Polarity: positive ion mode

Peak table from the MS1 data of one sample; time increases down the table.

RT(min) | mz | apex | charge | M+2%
2.66 | 371.003 | 3.7e1 | - | -
2.66 | 217.105 | 2.5e1 | - | -
2.66 | 157.132 | 2.0e1 | - | -
2.67 | 433.198 | 2.6e1 | - | -
2.68 | 158.009 | 1.6e1 | - | -
2.71 | 308.094 | 4.7e1 | - | -
2.73 | 279.133 | 5.6e1 | - | -
2.73 | 201.128 | 3.0e1 | - | -
2.77 | 404.151 | 5.4e1 | - | -
2.77 | 159.027 | 3.3e1 | - | -
2.78 | 242.152 | 2.6e1 | - | -
2.79 | 111.021 | 1.9e1 | - | -
2.80 | 158.080 | 2.3e1 | - | -
2.81 | 102.096 | 2.2e1 | - | -
2.84 | 259.047 | 4.2e1 | - | -
2.85 | 132.101 | 3.5e1 | - | -
2.87 | 262.127 | 1.7e1 | - | -
2.88 | 189.123 | 3.8e1 | - | -
2.90 | 363.161 | 6.3e1 | - | -
2.91 | 360.221 | 2.5e1 | - | -
2.91 | 179.128 | 2.5e1 | - | -
2.92 | 229.154 | 3.0e1 | - | -
2.93 | 335.109 | 6.3e1 | - | -
2.93 | 342.212 | 6.1e1 | - | -
2.93 | 243.138 | 5.9e1 | - | -
2.94 | 168.067 | 2.1e1 | - | -
2.95 | 155.004 | 1.6e1 | - | -
2.98 | 186.954 | 2.3e1 | - | -
2.99 | 374.302 | 3.2e1 | - | -
3.02 | 158.961 | 6.5e1 | - | -
3.04 | 468.163 | 1.8e1 | - | -
3.04 | 213.159 | 1.3e1 | - | -
3.04 | 584.208 | 2.3e1 | - | -
3.06 | 182.978 | 1.7e1 | - | -
3.09 | 253.118 | 7.0e1 | - | -
3.10 | 128.953 | 4.1e1 | - | -
3.11 | 230.163 | 1.4e1 | - | -
3.12 | 128.955 | 3.7e1 | - | -
3.15 | 700.168 | 3.0e1 | - | -
3.15 | 186.962 | 2.3e1 | - | -
3.15 | 111.019 | 2.3e1 | - | -
3.20 | 146.061 | 3.8e1 | - | -
3.21 | 209.088 | 2.6e1 | - | -
3.21 | 102.093 | 2.7e1 | - | -
3.22 | 113.062 | 2.9e1 | - | -
3.22 | 831.128 | 2.5e1 | - | -
3.23 | 140.047 | 2.6e1 | - | -
3.24 | 787.187 | 2.5e1 | - | -
3.25 | 237.126 | 4.7e1 | - | -
3.25 | 599.164 | 2.6e1 | - | -
3.27 | 744.196 | 2.2e1 | - | -
3.28 | 102.089 | 1.6e1 | - | -
3.30 | 375.228 | 1.8e1 | - | -
3.32 | 277.119 | 2.8e1 | - | -
3.32 | 155.003 | 2.4e1 | - | -
3.32 | 457.078 | 1.3e1 | - | -
3.32 | 170.055 | 3.9e1 | - | -
3.35 | 568.291 | 2.6e1 | - | -
3.36 | 128.950 | 3.1e1 | - | -
3.37 | 582.142 | 1.3e1 | - | -
3.37 | 581.151 | 3.7e1 | - | -
3.38 | 114.091 | 1.8e1 | - | -
3.39 | 145.088 | 1.5e1 | - | -
3.40 | 128.954 | 3.5e1 | - | -
3.40 | 154.999 | 1.7e1 | - | -
3.42 | 341.134 | 3.6e1 | - | -
3.44 | 503.211 | 2.7e1 | - | -
3.44 | 111.975 | 1.7e1 | - | -
3.45 | 102.092 | 2.1e1 | - | -
3.47 | 693.085 | 4.9e1 | 1 | -
3.50 | 305.068 | 2.3e1 | - | -
3.51 | 113.965 | 6.2e1 | - | -
3.53 | 417.247 | 1.9e1 | - | -
3.53 | 115.963 | 1.4e1 | - | -
3.54 | 594.805 | 4.1e1 | - | -
3.54 | 263.141 | 2.2e1 | - | -
3.55 | 117.092 | 6.5e1 | - | -
3.55 | 334.036 | 6.1e1 | - | -
3.57 | 128.949 | 2.7e1 | - | -
3.58 | 141.959 | 7.1e1 | - | -
3.59 | 597.143 | 4.4e1 | - | -
3.60 | 603.138 | 4.5e1 | - | -
3.60 | 634.063 | 4.0e1 | - | -
3.61 | 693.070 | 7.1e1 | - | -
3.61 | 614.152 | 4.5e1 | - | -
3.61 | 603.126 | 3.6e1 | - | -
3.61 | 681.083 | 3.0e1 | - | -
3.61 | 289.118 | 1.4e1 | - | -
3.63 | 130.159 | 3.4e1 | - | -
3.64 | 479.182 | 1.5e1 | - | -
3.64 | 186.957 | 2.0e1 | - | -
3.65 | 130.967 | 3.5e1 | - | -
3.66 | 727.204 | 4.6e1 | - | -
3.66 | 128.953 | 3.9e1 | - | -
3.67 | 444.216 | 5.1e1 | - | -
3.67 | 718.330 | 1.5e1 | - | -
3.68 | 191.141 | 4.6e1 | - | -
3.68 | 155.001 | 2.2e1 | - | -
3.69 | 479.081 | 4.5e1 | - | -
3.69 | 949.242 | 1.4e1 | - | -
3.72 | 437.192 | 6.5e1 | - | -
3.72 | 744.210 | 3.4e1 | - | -
3.73 | 743.196 | 6.9e1 | - | -
3.74 | 186.959 | 2.9e1 | - | -
3.74 | 169.976 | 1.5e1 | - | -
3.75 | 111.019 | 2.8e1 | - | -
3.75 | 111.985 | 1.9e1 | - | -
3.76 | 102.094 | 2.4e1 | - | -
3.79 | 1744.458 | 6.2e1 | - | -
3.79 | 581.504 | 3.5e1 | - | -
3.79 | 604.135 | 1.7e1 | - | -
3.80 | 1164.281 | 3.7e1 | - | -
3.80 | 1773.456 | 3.1e1 | - | -
3.80 | 1739.398 | 2.9e1 | - | -
3.80 | 1193.286 | 2.6e1 | - | -
3.80 | 1183.264 | 2.5e1 | - | -
3.80 | 683.075 | 1.9e1 | - | -
3.81 | 1794.352 | 4.3e1 | 1 | -
3.81 | 338.546 | 2.8e1 | - | -
3.81 | 1774.429 | 2.7e1 | - | -
3.81 | 318.202 | 2.5e1 | - | -
3.81 | 629.148 | 1.5e1 | - | -
3.81 | 584.343 | 5.0e1 | - | -
3.81 | 1794.380 | 3.7e1 | - | -
3.81 | 1796.387 | 3.0e1 | - | -
3.81 | 1165.310 | 1.3e1 | - | -
3.82 | 680.067 | 6.2e1 | - | -
3.82 | 580.918 | 5.2e1 | - | -
3.82 | 585.152 | 4.4e1 | - | -
3.83 | 609.603 | 2.0e1 | - | -
3.83 | 607.101 | 1.5e1 | - | -
3.83 | 987.301 | 1.3e1 | - | -
3.84 | 407.175 | 5.0e1 | - | -
3.84 | 635.078 | 4.2e1 | - | -
3.84 | 924.638 | 2.1e1 | - | -
3.85 | 408.173 | 6.9e1 | - | -
3.85 | 619.104 | 2.9e1 | - | -
3.85 | 675.101 | 2.2e1 | - | -
3.85 | 339.048 | 1.6e1 | - | -
3.86 | 603.126 | 4.5e1 | - | -
3.86 | 585.007 | 2.4e1 | - | -
3.86 | 246.192 | 2.7e1 | - | -
3.86 | 111.982 | 1.3e1 | - | -
3.87 | 1726.437 | 6.4e1 | - | -
3.87 | 1198.223 | 3.9e1 | - | -
3.88 | 130.968 | 3.0e1 | - | -
3.89 | 618.067 | 3.2e1 | - | -
3.89 | 637.136 | 1.2e1 | - | -
3.90 | 773.204 | 1.4e1 | - | -
3.91 | 349.145 | 3.6e1 | - | -
3.91 | 177.055 | 2.3e1 | - | -
3.91 | 1177.289 | 2.0e1 | - | -
3.92 | 723.088 | 5.8e1 | 1 | -
3.93 | 333.040 | 2.2e1 | - | -
3.93 | 448.095 | 1.7e1 | - | -
3.94 | 633.141 | 4.8e1 | - | -
3.94 | 545.032 | 2.4e1 | - | -
3.94 | 662.073 | 1.8e1 | - | -
3.94 | 663.077 | 1.5e1 | - | -
3.95 | 659.154 | 1.6e1 | - | -
3.96 | 787.210 | 5.3e1 | - | -
3.96 | 436.180 | 4.2e1 | - | -
3.96 | 664.578 | 1.6e1 | - | -
3.97 | 640.277 | 4.9e1 | - | -
3.97 | 130.964 | 4.0e1 | - | -
3.97 | 423.172 | 1.7e1 | - | -
4.00 | 141.961 | 5.2e1 | - | -
4.00 | 113.966 | 4.6e1 | - | -
4.00 | 341.137 | 3.0e1 | - | -
4.00 | 102.091 | 2.3e1 | - | -
4.01 | 207.139 | 6.2e1 | - | -
4.02 | 158.963 | 6.2e1 | - | -
4.03 | 263.142 | 3.2e1 | - | -
4.03 | 443.145 | 2.3e1 | - | -
4.03 | 653.308 | 6.9e1 | 2 | -
4.05 | 664.080 | 6.0e1 | - | -
4.05 | 587.145 | 5.6e1 | - | -
4.05 | 592.618 | 3.6e1 | - | -
4.05 | 603.117 | 2.5e1 | - | -
4.06 | 618.072 | 6.3e1 | - | -
4.06 | 1977.030 | 3.7e1 | - | -
4.06 | 1750.402 | 1.4e1 | - | -
4.07 | 1746.347 | 4.5e1 | - | -
4.07 | 259.206 | 4.1e1 | - | -
4.07 | 667.095 | 2.3e1 | - | -
4.08 | 1715.432 | 1.3e1 | - | -
4.08 | 434.020 | 5.7e1 | - | -
4.08 | 731.062 | 4.7e1 | - | -
4.09 | 436.015 | 2.7e1 | - | -
4.10 | 596.182 | 3.9e1 | - | -
4.10 | 304.163 | 3.4e1 | - | -
4.10 | 478.573 | 2.3e1 | - | -
4.11 | 128.952 | 2.4e1 | - | -
4.11 | 465.100 | 1.7e1 | - | -
4.12 | 582.152 | 1.4e1 | - | -
4.13 | 447.091 | 4.8e1 | - | -
4.13 | 757.213 | 4.5e1 | - | -
4.14 | 177.108 | 1.3e1 | - | -
4.14 | 771.176 | 6.0e1 | - | -
4.14 | 806.182 | 2.5e1 | - | -
